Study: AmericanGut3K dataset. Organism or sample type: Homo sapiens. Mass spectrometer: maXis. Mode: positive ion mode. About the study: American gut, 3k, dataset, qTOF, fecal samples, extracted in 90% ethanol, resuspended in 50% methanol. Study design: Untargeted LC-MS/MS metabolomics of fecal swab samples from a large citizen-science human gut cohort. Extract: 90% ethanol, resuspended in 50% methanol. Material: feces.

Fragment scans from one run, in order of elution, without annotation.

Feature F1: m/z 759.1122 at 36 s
121.0639 325
138.0908 505
139.0918 23
291.9368 22
331.9552 24
477.9919 32
540.0010 55
558.0201 34
621.9514 43
622.0278 999
623.0342 148
624.0309 28

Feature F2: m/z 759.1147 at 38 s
121.0640 233
138.0912 482
139.0945 33
287.9478 20
288.9323 25
316.0458 20
393.9671 22
475.9877 21
477.9958 27
540.0112 48
558.0171 24
621.9225 23
622.0276 999
623.0318 145

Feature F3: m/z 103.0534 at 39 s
77.0373 30
84.9530 22
86.0587 47
103.0530 999

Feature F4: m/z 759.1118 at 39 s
121.0628 321
138.0911 384
139.0939 44
245.9337 23
288.9416 27
289.9447 27
351.9683 23
393.9708 21
475.9901 27
540.0083 95
622.0289 999
623.0281 98

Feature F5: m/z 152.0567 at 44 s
89.0587 999
90.0629 44
97.0562 65
107.0706 39
112.0042 55
115.0555 44
121.0617 52
124.0511 55
128.0156 153
128.9829 59
133.0846 87
133.1035 48
134.0571 42
135.0274 111
135.9446 48
142.0286 57
152.0537 736

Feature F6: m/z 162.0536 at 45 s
84.9588 59
95.0479 66
105.0328 72
116.0515 107
117.9794 56
120.0112 82
125.9724 74
126.0512 130
131.0504 66
134.0379 69
134.0595 66
136.8598 100
144.1217 49
160.0541 72
162.0549 999

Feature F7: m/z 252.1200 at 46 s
88.0745 69
117.0565 79
121.0646 301
123.0447 84
135.0633 127
136.0600 471
137.0459 991
166.0586 71
178.0905 74
192.0946 79
204.9894 105
205.0151 87
206.1231 336
207.1135 115
210.1183 145
233.1024 69
234.0862 76
235.1103 158
236.0983 117
239.0605 76
246.0987 82
252.1227 999

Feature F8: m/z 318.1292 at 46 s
102.0219 89
114.0446 97
133.0664 75
151.0962 75
157.1401 145
158.0930 999
167.0795 80
178.0840 72
183.1118 89
184.0770 94
187.0725 116
187.1482 84
189.0205 80
200.1071 72
214.1033 84
242.1507 92
272.1713 72
274.0356 92
284.8770 77
299.0872 133
316.1084 140
318.1285 594

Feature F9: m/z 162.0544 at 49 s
116.1013 75
130.0694 105
133.0644 121
134.0623 295
143.0715 75
144.0454 92
144.0640 82
145.0268 75
147.0499 88
162.0518 999

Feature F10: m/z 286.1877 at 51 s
86.0944 120
100.0739 178
112.0866 899
114.0566 111
132.1219 99
133.1037 111
153.0197 105
156.0795 162
157.0795 129
169.0633 135
179.0806 126
188.0337 108
193.0868 105
211.1114 102
223.1145 99
227.0362 105
227.1361 211
233.7499 105
241.0686 114
242.2094 111
269.1136 370
286.1859 999

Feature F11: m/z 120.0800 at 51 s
91.0547 81
92.0506 49
93.0668 38
95.0508 46
103.0540 89
109.0159 57
120.0806 999

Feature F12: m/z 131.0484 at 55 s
86.0950 445
103.0532 999
104.0138 43
104.0557 31
104.9282 24
105.0402 36
108.0379 80
109.0510 20
122.0091 25
124.9964 55
131.0490 215

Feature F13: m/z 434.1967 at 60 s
144.0869 441
155.1347 430
166.0896 790
200.1237 348
201.0486 337
201.0721 999
207.0060 406
211.0999 476
221.0570 395
221.0872 383
248.0906 383
257.2029 406
267.1830 639
270.1132 581
287.0577 453
288.0731 464
292.7730 453
321.0465 441
329.0462 348
338.0760 348
369.1187 337
392.2076 372

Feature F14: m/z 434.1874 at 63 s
127.0855 73
153.1022 52
156.1465 47
169.0975 122
200.0014 55
213.0400 58
215.0986 70
218.0969 62
225.0859 50
227.1539 62
239.2007 62
248.9990 58
262.1048 48
270.0551 47
279.0109 58
308.0745 48
323.1504 47
335.1412 52
370.1290 50
417.1584 52
430.1150 48
434.1882 999

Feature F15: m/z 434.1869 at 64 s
123.0347 46
127.0801 41
128.0844 47
130.1483 51
159.0607 72
166.0926 92
168.0571 45
169.0962 95
184.1142 38
195.1797 42
204.0641 38
205.0661 47
262.1273 53
293.0249 39
306.1117 50
335.0529 67
357.2394 38
401.1591 41
418.1455 43
418.1873 38
432.1313 57
434.1904 999

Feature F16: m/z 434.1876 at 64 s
79.0201 49
95.9854 38
148.9045 55
157.9859 40
166.0878 87
169.0985 115
201.0678 63
257.0551 38
257.2036 53
277.0863 52
288.0400 46
306.1278 98
323.1495 57
365.2336 37
380.9372 38
392.1773 86
398.0345 45
406.0419 44
415.1716 42
417.1828 59
425.6885 48
434.1891 999

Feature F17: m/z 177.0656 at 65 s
84.9584 55
106.9919 53
111.0408 74
119.0505 170
120.0528 63
140.9633 67
154.0333 90
158.9609 59
166.9916 78
172.9603 50
177.0651 999

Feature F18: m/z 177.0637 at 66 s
95.0872 446
100.0751 492
106.9950 999
128.9447 292
130.0657 446
136.0725 277
141.0404 477
150.0916 261
153.0721 369
173.0229 354
173.0416 630

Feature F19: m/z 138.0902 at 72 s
77.0397 72
115.0929 90
119.0023 153
125.9520 64
136.0728 46
138.0909 999

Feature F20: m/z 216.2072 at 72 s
97.1003 259
98.9760 259
116.0694 721
125.0671 314
128.1040 333
132.0992 157
139.0027 231
155.0797 305
169.0497 240
186.1232 305
197.0456 250
197.1571 148
200.0740 176
202.9231 250
204.9939 277
214.0777 324
216.2045 999

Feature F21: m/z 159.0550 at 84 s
75.0515 259
86.0961 353
90.0514 435
97.0057 329
103.0777 505
106.9901 294
112.0751 364
114.0919 341
115.9740 282
124.9995 529
129.0661 540
131.0807 552
138.0337 411
141.0117 259
141.9609 564
142.1206 776
143.1165 317
147.1105 294
148.0490 341
156.0527 400
157.0367 376
159.0522 999

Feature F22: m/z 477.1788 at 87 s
127.9990 101
151.0604 72
164.0253 81
204.0601 91
204.0912 88
209.0856 104
210.0453 133
220.0302 133
228.0580 101
242.1009 114
244.0970 85
276.0786 400
277.2280 101
373.4541 107
400.0422 107
403.1283 85
412.1551 78
427.9618 117
460.9599 75
462.1368 104
474.2412 78
477.1746 999

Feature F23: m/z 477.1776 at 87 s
146.0108 146
150.0562 105
161.1255 90
189.0091 105
199.9844 114
213.0688 96
242.0957 178
255.0802 119
256.1676 99
258.0647 157
276.0749 253
294.0910 344
309.0095 111
388.9552 87
391.7451 108
395.4245 149
399.4846 105
402.0110 87
402.1161 93
408.0210 143
466.1101 96
477.1728 999

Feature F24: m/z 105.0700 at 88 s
105.0404 134
105.0704 999

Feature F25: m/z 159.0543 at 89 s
78.9959 255
79.9445 433
97.9688 266
106.9921 999
116.9765 300
117.9358 266
123.0200 333
129.0051 300
129.9725 266
131.0870 621
138.9828 200
148.0490 311
155.0584 400
157.0576 355

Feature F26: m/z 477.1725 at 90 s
127.0387 67
128.0053 82
128.0712 60
150.0555 62
164.0185 120
196.9709 67
205.0368 62
209.9951 75
221.0651 65
243.0976 72
245.0231 65
258.0534 70
258.2496 60
276.0759 572
280.0733 70
294.0887 285
339.2072 60
363.9522 67
376.1389 67
459.1635 117
474.1467 122
477.1754 999

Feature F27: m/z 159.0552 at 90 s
83.9723 278
95.9647 311
97.9752 266
100.0456 311
100.0746 300
106.9918 577
108.0398 311
113.9645 422
127.9987 222
129.0782 389
130.0161 244
131.9731 266
135.9722 311
146.9519 289
149.0477 766
150.0298 344
151.1838 322
155.9422 344
157.0577 422
159.0524 999

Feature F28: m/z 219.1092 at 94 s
84.0433 59
85.0665 53
90.0534 999
100.0349 38
102.0577 97
109.0246 34
113.0518 26
116.0343 182
124.0748 59
133.1022 34
148.0619 113
154.0855 48
156.1025 34
172.0972 39
174.1345 38
183.0950 59
184.0946 430
202.1059 727
208.0670 66
216.9686 26
217.1063 683
219.1077 236

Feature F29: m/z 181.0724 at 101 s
84.9591 60
86.0950 78
111.9670 93
123.0400 48
123.1136 69
124.0834 60
131.9745 147
138.0680 54
142.0839 51
147.0538 93
157.9710 60
162.9756 192
175.9870 81
181.0733 999

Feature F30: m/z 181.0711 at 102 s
78.0624 54
83.0855 85
86.0883 47
97.9699 56
110.0697 65
115.9820 40
120.0570 69
125.1118 51
131.9717 47
138.0647 60
138.9576 85
145.0149 49
153.9828 54
157.1298 74
157.9788 152
158.0585 47
159.9714 54
163.0613 58
172.0353 56
177.9826 98
181.0738 999

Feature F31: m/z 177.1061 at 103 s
86.9903 279
89.0641 672
95.0481 442
96.9521 672
128.9547 311
134.0917 311
149.0121 410
162.0152 442
167.1312 802
177.1095 999

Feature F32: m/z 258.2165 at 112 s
95.0834 82
100.0708 115
117.9868 118
128.1097 128
129.0624 125
142.0591 145
142.1225 148
146.0827 85
171.1542 115
171.9927 112
176.0292 118
183.0159 85
187.0063 85
198.0966 92
199.0531 115
202.0410 102
205.0540 155
206.0383 99
213.0778 108
233.0229 118
239.0780 95
258.2176 999

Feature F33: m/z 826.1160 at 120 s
188.0728 251
189.0666 50
205.0966 432
206.1017 72
209.0734 63
245.9377 53
268.9217 60
274.9319 53
275.1062 56
288.9270 50
434.9868 63
477.9952 114
501.1447 67
519.0512 58
564.1238 58
586.0660 51
621.9567 68
622.0319 999
623.0421 142
631.0900 63
689.6945 60
727.4567 55

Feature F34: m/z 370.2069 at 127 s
132.0662 287
134.0600 103
147.1236 98
163.0626 109
176.1066 92
179.0837 220
181.0725 123
193.1291 103
212.0668 95
216.0605 87
224.0808 78
235.1320 78
243.1336 126
249.0830 78
256.0662 106
281.8267 78
297.1333 100
340.9898 84
349.1946 112
352.0958 87
357.1128 145
370.2072 999

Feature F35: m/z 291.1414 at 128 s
84.0427 133
84.0833 162
86.0968 169
94.9873 97
114.0545 133
120.0497 107
132.0624 110
144.1093 123
153.0130 101
161.0705 107
179.0688 120
215.0225 107
217.0834 101
230.0735 126
236.1565 162
240.0305 110
247.1942 133
255.0767 107
267.1156 107
272.0980 191
275.1021 156
291.1425 999

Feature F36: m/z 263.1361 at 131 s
261.1315 999
263.1362 412

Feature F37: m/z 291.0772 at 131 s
86.0969 277
109.0974 78
133.0121 104
136.0638 148
151.0735 90
156.1006 76
159.0677 72
168.0838 78
171.1048 74
182.0732 76
218.0906 85
219.0721 92
221.0680 175
227.1324 85
246.1105 83
246.1292 104
247.0195 92
258.1630 99
264.0837 88
265.0954 136
289.0931 429
291.0783 999

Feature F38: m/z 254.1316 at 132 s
87.0434 28
89.0588 271
103.0383 141
121.0854 47
131.0702 46
133.0853 329
147.0653 28
151.0948 39
177.1111 64
195.1223 29
207.1226 162
235.1183 37
239.1483 999

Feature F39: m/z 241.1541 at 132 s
89.0590 999
90.0621 526
91.0652 82
107.0691 77
133.0845 576
134.0887 663
135.0900 76
144.1857 47
151.1004 44
152.1013 77
177.1117 140
178.1134 180
181.0858 44
183.0816 34
196.0999 36
196.1270 59
203.0764 33
222.1453 67
223.1090 33
228.7521 34
239.1513 74
241.1575 210

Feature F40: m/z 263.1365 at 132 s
261.1306 999
263.1348 264

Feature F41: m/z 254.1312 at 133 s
87.0427 34
89.0587 315
103.0379 186
107.0689 20
121.0858 45
131.0686 69
133.0850 367
147.0648 30
151.0958 28
163.0958 28
177.1116 74
195.1213 22
207.1225 174
235.1185 51
239.1489 999

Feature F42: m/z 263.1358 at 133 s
261.1306 999
263.1355 276

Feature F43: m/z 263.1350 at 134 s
86.0953 74
145.0742 21
150.0604 23
203.0805 38
218.0789 23
246.0847 20
258.0273 27
261.1297 999
263.1353 422

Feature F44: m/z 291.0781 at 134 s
89.0568 62
105.0730 73
119.9951 58
130.0841 90
136.0751 79
138.0355 64
143.0003 62
151.0263 86
163.1464 69
177.0423 127
183.1135 69
186.1008 64
195.0512 97
196.1348 58
207.0589 58
208.0925 105
248.1395 67
251.0785 92
262.1415 65
274.1357 65
280.1833 75
289.0894 999

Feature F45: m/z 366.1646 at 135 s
110.1062 679
129.0703 979
132.1023 799
134.0881 879
142.0491 960
149.0610 659
158.1236 779
159.1146 659
172.0094 700
211.1107 679
224.1433 679
248.0967 819
248.1410 760
249.1220 819
302.1455 799
317.1492 700
335.1052 700
336.2067 879
342.0968 739
351.7191 760
364.1137 999
364.1857 719

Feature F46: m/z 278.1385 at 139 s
86.0617 166
120.0782 113
121.0611 95
121.0796 134
135.0420 101
145.0637 101
150.1280 110
167.0917 125
203.1286 95
205.0653 98
205.0993 89
206.0385 205
218.9286 107
223.1647 107
231.1111 220
233.1662 89
247.1202 134
255.0158 184
256.1108 134
260.0981 440
261.0770 149
278.1402 999

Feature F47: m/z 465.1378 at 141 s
101.0482 32
154.0253 31
172.0582 31
182.0809 36
222.0735 32
239.1377 32
240.0821 32
271.0805 45
280.1299 39
288.1587 33
296.1295 35
310.0797 37
332.1569 35
341.2451 38
367.1343 32
383.1533 33
392.1875 36
441.0742 40
447.1410 72
458.7143 31
463.2224 42
465.1381 999

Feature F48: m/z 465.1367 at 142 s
86.0965 124
97.0622 96
115.0767 121
133.0854 133
143.0346 96
149.1359 127
176.0350 105
203.0227 99
210.0964 124
235.1150 115
238.1320 99
260.1129 109
269.0288 133
316.1495 102
346.4070 99
349.1497 202
353.1072 99
385.1057 99
391.1391 130
463.1661 102
463.2320 136
465.1371 999

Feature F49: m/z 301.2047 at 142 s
89.0587 204
133.0852 246
177.1117 124
195.1223 24
239.1486 24
283.1750 999
284.1786 132

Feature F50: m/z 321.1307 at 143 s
261.1305 64
319.1360 999
321.1318 150

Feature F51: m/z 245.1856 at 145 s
79.0548 43
84.0823 35
85.0800 34
86.0949 999
87.0969 82
91.0514 33
122.0592 32
130.0874 52
131.0481 70
132.1003 121
181.0897 44
182.0165 41
187.0948 34
190.1167 35
199.0988 47
199.1808 81
201.1691 43
221.0499 45
223.0962 41
226.1283 48
229.0454 45
245.1878 608

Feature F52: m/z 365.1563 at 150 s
126.0720 17
134.9980 15
136.0788 19
157.1315 26
188.0733 20
215.1250 13
235.0912 16
247.1155 15
251.0854 16
294.1946 15
305.1559 100
316.8330 15
354.0900 13
363.1624 652
363.6515 15
365.1572 999

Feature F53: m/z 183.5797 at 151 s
100.0280 32
100.9918 49
119.0009 80
122.0600 30
125.0359 30
126.0460 205
128.9135 32
135.0492 89
137.0102 37
137.0942 31
139.0509 384
145.0147 76
148.0556 306
152.0590 45
157.8159 39
161.0641 999
162.0641 36
163.0273 329
175.0265 57
177.0445 32
180.0506 33
181.0374 271

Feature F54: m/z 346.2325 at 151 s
89.0588 282
133.0853 318
134.0889 32
177.1117 154
221.1384 37
239.1491 38
283.1750 31
327.2011 999
328.2041 256
329.2067 45
344.2276 67

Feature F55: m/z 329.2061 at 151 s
87.0431 25
89.0587 865
90.0620 56
107.0685 23
133.0853 999
134.0883 81
177.1117 365
178.1151 43
195.1208 28
221.1383 65
239.1484 72
283.1763 90
327.2007 826
329.2060 39

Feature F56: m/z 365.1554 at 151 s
305.1571 130
306.1597 24
363.1624 999
365.1588 204

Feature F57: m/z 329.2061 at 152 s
89.0587 905
90.0625 42
107.0702 38
133.0852 999
134.0883 86
135.0914 23
177.1118 451
178.1136 64
195.1238 21
221.1375 64
222.1402 25
239.1483 72
283.1763 63
284.1776 20
327.2008 937
329.2052 51

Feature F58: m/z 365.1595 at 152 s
305.1574 110
306.1596 31
363.1625 999
365.1599 93

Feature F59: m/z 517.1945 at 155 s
150.1040 71
155.0608 64
160.0449 68
241.9504 70
250.0398 68
250.1718 61
272.1014 71
287.0999 85
299.1072 59
302.1003 68
304.1258 102
347.8578 61
353.7871 66
363.1009 59
369.1691 130
437.1829 63
437.2355 999
438.2396 235
442.1010 66
514.2286 85
515.1815 75
515.2192 148

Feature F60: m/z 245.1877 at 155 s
84.0418 28
86.0954 999
93.0694 27
112.0539 30
116.0530 27
127.0202 26
132.0998 85
133.1010 28
148.0525 26
165.0408 26
172.0870 31
174.9857 29
182.0975 64
183.1032 26
188.0715 28
221.0490 31
226.1400 27
227.0842 42
228.1000 40
229.1064 40
233.0855 28
245.1851 265

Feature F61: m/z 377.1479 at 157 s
99.0446 63
145.0789 15
166.1232 16
170.0743 15
171.0764 14
172.0868 101
198.0640 49
200.0802 32
200.1320 18
216.0779 105
239.1097 16
243.0865 520
244.0871 43
245.0887 21
280.0991 14
315.0842 31
323.1954 25
341.1274 23
359.1361 85
359.2330 17
375.1639 18
377.1455 999

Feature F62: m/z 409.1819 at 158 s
130.0849 25
190.0629 10
193.0927 10
205.0332 10
205.0914 21
233.0708 16
234.1248 10
237.0890 10
275.1096 10
277.1281 10
343.1205 11
362.2481 12
363.1718 11
366.3339 11
375.1541 12
387.1047 14
390.7303 10
391.1677 15
407.0050 12
407.1193 12
407.1882 263
409.1814 999

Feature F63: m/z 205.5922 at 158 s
100.9920 41
117.0364 49
119.0037 53
126.0435 175
133.1097 35
137.0107 35
139.0510 307
142.9998 49
145.0159 139
148.0560 227
152.0571 99
161.0383 41
161.0651 894
163.0276 289
163.1413 37
175.1228 45
181.0391 115
183.0777 999
184.0741 71
185.0724 75
189.0438 84
190.0490 48
